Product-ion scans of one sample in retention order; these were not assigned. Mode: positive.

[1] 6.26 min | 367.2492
108.0717 5, 210.0972 4, 257.1439 4
275.1486 11, 305.1523 5, 327.1918 7
328.2041 4, 345.2097 10, 365.1328 100
367.2457 9

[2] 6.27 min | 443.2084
103.0537 5, 195.1230 11, 196.1263 5
227.9779 5, 275.1791 5, 299.2531 7
363.2484 15, 363.3081 7, 401.1620 5
443.2052 100

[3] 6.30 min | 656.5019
157.1212 51, 175.1337 11, 215.1625 24
227.1996 18, 233.1696 9, 309.1844 9
639.4733 12, 640.4764 10, 641.4401 9
656.4937 100

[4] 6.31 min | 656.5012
133.0848 8, 157.1211 62, 158.1257 9
215.1608 33, 227.1996 10, 273.2054 10
639.4660 19, 640.4651 13, 653.3928 10
656.4948 100

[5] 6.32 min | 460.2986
107.0677 6, 126.0993 6, 133.0836 6
135.0745 6, 195.1212 9, 270.2786 6
363.3087 100, 364.3123 32, 365.3146 15
371.1565 9

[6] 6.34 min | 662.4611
157.1192 12, 227.1273 13, 338.1861 12
365.1325 17, 369.1617 20, 373.1663 12
619.3979 18, 620.4077 14, 660.7047 15
662.4529 100

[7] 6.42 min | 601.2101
161.0971 7, 177.1110 7, 233.0754 8
247.2409 7, 283.2617 20, 298.1486 7
307.1877 6, 365.1305 7, 381.0905 8
601.2017 100

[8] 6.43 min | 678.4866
247.2008 7, 317.1743 7, 337.1023 10
365.1345 17, 366.1383 12, 644.4268 8
661.4507 17, 662.4523 22, 676.4329 8
678.4783 100

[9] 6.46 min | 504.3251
177.1124 10, 359.2035 33, 360.2086 13
407.3358 100, 408.3385 18, 424.3596 34
425.3617 13, 485.3435 53, 486.3519 22
502.3701 20

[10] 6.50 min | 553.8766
133.0841 9, 265.1583 9, 473.3438 100
474.3476 19, 542.8895 10, 551.3564 22
551.3870 19, 551.8975 14, 552.3538 9
553.8747 15

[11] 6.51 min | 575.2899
142.9371 4, 163.0776 6, 195.0589 4
239.0813 4, 428.2997 3, 471.3210 5
496.4220 7, 498.4277 3, 573.3967 8
575.2835 100

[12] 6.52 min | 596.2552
105.0327 67, 149.0587 100, 163.0746 87
164.0784 26, 193.0829 43, 221.1175 16
341.1004 46, 342.1058 24, 369.1320 53
370.1357 25

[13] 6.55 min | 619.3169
142.9367 4, 195.0599 4, 309.1213 4
499.3593 15, 515.3444 6, 539.3461 4
616.4666 4, 617.1700 4, 617.2806 4
619.3096 100

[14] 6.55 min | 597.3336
105.0323 17, 149.0586 15, 163.0745 33
193.0843 5, 341.1006 13, 342.1056 7
369.1316 5, 517.3702 100, 518.3734 25
519.3715 7

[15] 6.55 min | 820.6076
117.0903 6, 133.0846 6, 189.1685 4
267.2538 5, 341.2331 5, 397.2310 4
590.2791 5, 625.0977 6, 803.5715 11
820.5959 100

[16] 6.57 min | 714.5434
117.0910 10, 133.0854 12, 145.1192 10
157.1212 43, 215.1638 28, 273.2039 15
283.2597 20, 697.5093 22, 698.5078 11
714.5386 100

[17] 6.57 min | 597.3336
105.0326 10, 115.1104 8, 163.0719 7
177.1071 5, 193.0963 5, 232.1305 5
265.1552 5, 502.8230 5, 517.3690 100
518.3746 29

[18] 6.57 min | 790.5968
175.0955 6, 227.2402 5, 283.2685 7
295.2394 5, 394.4585 5, 520.4374 6
773.5618 15, 774.5582 7, 788.4819 6
790.5876 100

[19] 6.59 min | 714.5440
133.0863 10, 157.1207 26, 177.1126 14
215.1631 20, 273.2026 11, 283.2647 11
309.1918 15, 697.5135 11, 698.5071 10
714.5363 100

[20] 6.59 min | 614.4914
112.9921 9, 115.1135 18, 173.1516 26
232.1366 9, 283.2701 10, 337.1105 14
347.2819 14, 597.4518 30, 598.4539 10
614.4848 100

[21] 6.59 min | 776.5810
133.0853 6, 207.9763 6, 253.0305 7
265.2071 6, 283.2585 10, 519.0732 7
759.5375 12, 760.5530 7, 773.5717 8
776.5721 100

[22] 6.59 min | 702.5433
219.1154 8, 221.1340 7, 283.2639 12
587.3971 12, 605.4216 55, 606.4247 20
607.4322 10, 685.5044 28, 686.5024 11
702.5366 100

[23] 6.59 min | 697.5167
133.0845 14, 157.1213 41, 215.1630 24
221.1398 12, 283.2623 23, 600.4683 22
605.4290 36, 693.4683 35, 694.4782 100
695.4832 39

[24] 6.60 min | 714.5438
117.0900 5, 133.0836 4, 157.1209 19
175.1298 8, 215.1636 17, 233.1737 6
273.2042 7, 697.5012 20, 698.5225 8
714.5375 100

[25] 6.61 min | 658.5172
221.1390 9, 243.1540 5, 271.2660 5
283.2635 7, 371.2292 6, 459.2766 12
561.3934 23, 641.4781 36, 642.4758 13
658.5089 100

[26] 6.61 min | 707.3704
301.2789 5, 365.1363 15, 383.1772 5
587.4123 32, 588.4142 14, 606.4228 5
669.3824 5, 703.5331 8, 704.5430 6
707.3611 100

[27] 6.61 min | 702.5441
265.1609 7, 283.1103 7, 401.8450 6
587.4105 13, 605.4225 90, 606.4213 23
607.4309 7, 627.4652 8, 685.5170 28
702.5374 100

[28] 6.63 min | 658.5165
133.0841 8, 221.1389 8, 265.1625 7
283.2626 11, 315.2933 6, 543.3809 7
562.3949 6, 641.4795 25, 642.4866 16
658.5088 100

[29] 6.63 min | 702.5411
133.0834 9, 214.8036 7, 221.1373 10
587.4090 8, 605.4230 54, 606.4179 12
615.3834 7, 685.5162 29, 686.5082 12
702.5338 100

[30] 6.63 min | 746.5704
117.0904 8, 133.0855 13, 283.2609 13
284.2659 8, 649.4488 57, 650.4583 26
651.4584 8, 729.5370 14, 730.5283 8
746.5604 100

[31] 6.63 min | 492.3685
133.0854 24, 177.1101 28, 257.2420 24
301.2709 20, 483.8533 89, 484.3522 56
484.8521 23, 486.3194 32, 486.8321 44
492.3620 100

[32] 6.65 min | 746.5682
133.0830 9, 177.1158 12, 283.2642 14
308.1783 6, 478.4885 6, 649.4437 22
713.8535 6, 729.5350 12, 730.5294 10
746.5604 100

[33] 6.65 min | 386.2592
107.0704 33, 111.0791 21, 135.0421 22
139.0757 16, 185.0511 20, 289.2723 100
290.2709 40, 324.3181 27, 382.4716 21
384.7379 21

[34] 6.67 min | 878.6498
133.0827 4, 164.1057 5, 206.0994 4
271.2588 4, 548.3181 4, 552.7825 4
684.9311 4, 762.3408 4, 862.6329 5
878.6410 100

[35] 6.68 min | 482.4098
133.0847 18, 177.1102 12, 199.1295 5
283.1730 35, 284.1777 10, 377.3265 5
463.3705 5, 465.3763 100, 466.3809 19
482.4062 16

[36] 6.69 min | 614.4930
173.1535 29, 177.1083 20, 221.1368 14
231.1948 20, 315.2875 23, 337.1013 33
415.2546 52, 416.2507 17, 597.4584 100
598.4597 51

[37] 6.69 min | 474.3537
142.0638 75, 144.0789 42, 148.1208 44
163.0735 47, 188.1063 64, 210.1091 42
214.1132 100, 297.2393 68, 377.3298 85
464.3318 53

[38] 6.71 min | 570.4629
133.0841 24, 177.1100 26, 265.1691 8
297.2344 9, 309.1927 9, 315.2875 9
371.2245 31, 553.4323 63, 554.4346 35
570.4565 100

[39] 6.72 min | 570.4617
133.0859 15, 177.1109 11, 327.2082 9
371.2232 18, 372.2316 8, 509.4058 8
553.4276 63, 554.4322 15, 568.4534 7
570.4540 100

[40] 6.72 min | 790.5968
111.0439 15, 133.0842 14, 177.0911 28
273.1678 19, 283.2618 13, 377.1956 20
577.2997 13, 601.3251 14, 773.5563 12
790.5859 100

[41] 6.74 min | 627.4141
155.0946 6, 177.1098 7, 221.1376 8
243.1508 5, 283.2664 13, 311.1941 5
325.1977 100, 326.2004 28, 327.2019 7
331.1989 5

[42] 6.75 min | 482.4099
133.0852 9, 177.1109 21, 183.2089 9
271.2656 10, 283.1744 100, 284.1758 16
355.2845 14, 465.3778 88, 466.3858 28
482.4028 27

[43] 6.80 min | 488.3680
130.9973 6, 141.1253 7, 161.1266 6
199.1293 7, 214.0551 8, 323.1971 7
407.1708 7, 423.1225 7, 424.3666 7
488.3617 100

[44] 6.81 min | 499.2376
105.0327 15, 106.0347 5, 123.0426 6
177.0903 100, 178.0926 17, 377.1950 10
378.1974 3

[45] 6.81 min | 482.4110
133.0851 19, 177.1127 14, 283.1739 74
284.1798 11, 399.3044 26, 400.3064 27
465.3772 100, 466.3813 33, 467.3849 10
482.4063 40

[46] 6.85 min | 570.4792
133.0831 17, 183.2074 7, 221.1371 9
283.1739 10, 315.2837 7, 371.2255 56
372.2306 10, 465.3671 8, 553.4301 100
554.4301 24

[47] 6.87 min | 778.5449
111.0791 7, 112.9877 7, 129.0929 9
146.0880 7, 158.1275 8, 161.0939 7
506.3463 11, 735.4886 38, 736.4907 9
778.5378 100

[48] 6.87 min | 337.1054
219.0286 5, 246.8852 6, 258.9883 6
276.2534 6, 337.1036 100

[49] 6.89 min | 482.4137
133.0844 15, 177.1094 13, 221.1378 10
271.2651 5, 283.1729 78, 284.1788 16
315.2835 6, 465.3769 100, 466.3785 25
467.3920 16

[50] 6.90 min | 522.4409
133.0867 32, 145.1207 100, 146.1244 23
217.1783 12, 271.2608 12, 289.2326 16
315.2892 14, 327.1995 43, 443.3335 24
509.4020 61

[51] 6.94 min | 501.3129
133.0851 37, 141.1609 13, 177.1130 20
227.2353 11, 239.1467 28, 271.2659 13
421.3514 100, 422.3538 43, 423.3516 13
498.3531 10

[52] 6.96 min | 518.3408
117.0892 9, 177.0922 10, 239.1476 19
291.2095 10, 421.3522 100, 422.3532 14
423.3475 12, 438.3770 34, 439.3875 9
443.3354 9

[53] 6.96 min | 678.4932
167.9483 5, 338.1032 6, 361.1737 5
365.1338 15, 366.1450 9, 506.3329 5
674.5491 6, 675.4268 6, 675.5325 7
678.4846 100

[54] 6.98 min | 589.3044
142.9368 4, 333.2339 3, 421.2874 3
441.3160 3, 469.3476 5, 510.4358 3
551.3621 4, 569.3753 3, 586.4426 3
589.2979 100

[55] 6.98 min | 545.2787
133.0861 9, 142.9376 13, 283.1757 7
286.1852 7, 329.2069 12, 441.3185 8
465.3788 14, 466.4083 9, 543.3245 6
545.2733 100

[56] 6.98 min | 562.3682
133.0826 6, 271.2637 6, 283.1725 8
465.3774 81, 466.3802 23, 467.3859 9
482.4032 100, 483.4069 31, 484.4129 9
487.3533 14

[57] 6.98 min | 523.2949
177.1115 12, 271.2653 14, 327.1978 45
328.2015 12, 443.3315 100, 444.3358 30
445.3371 14, 509.4046 88, 510.4026 29
521.2134 22

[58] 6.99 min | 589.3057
142.9371 6, 151.0332 2, 195.0586 2
239.0817 2, 265.1018 2, 469.3501 6
485.3457 3, 510.4358 3, 569.3708 2
589.2990 100

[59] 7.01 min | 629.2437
189.0436 32, 190.1214 19, 233.0643 29
236.1461 20, 513.3757 43, 547.3644 18
553.3646 18, 622.9595 18, 627.3008 32
629.2360 100

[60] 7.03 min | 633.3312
239.0801 6, 243.1167 7, 283.1817 5
509.3343 6, 513.3708 19, 514.3721 8
553.4268 6, 622.9366 8, 631.4528 6
633.3241 100

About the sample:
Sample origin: Homo sapiens
Acquired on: maXis
Study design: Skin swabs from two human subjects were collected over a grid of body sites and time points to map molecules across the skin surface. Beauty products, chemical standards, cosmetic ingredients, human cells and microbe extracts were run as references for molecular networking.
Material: skin swab
Study: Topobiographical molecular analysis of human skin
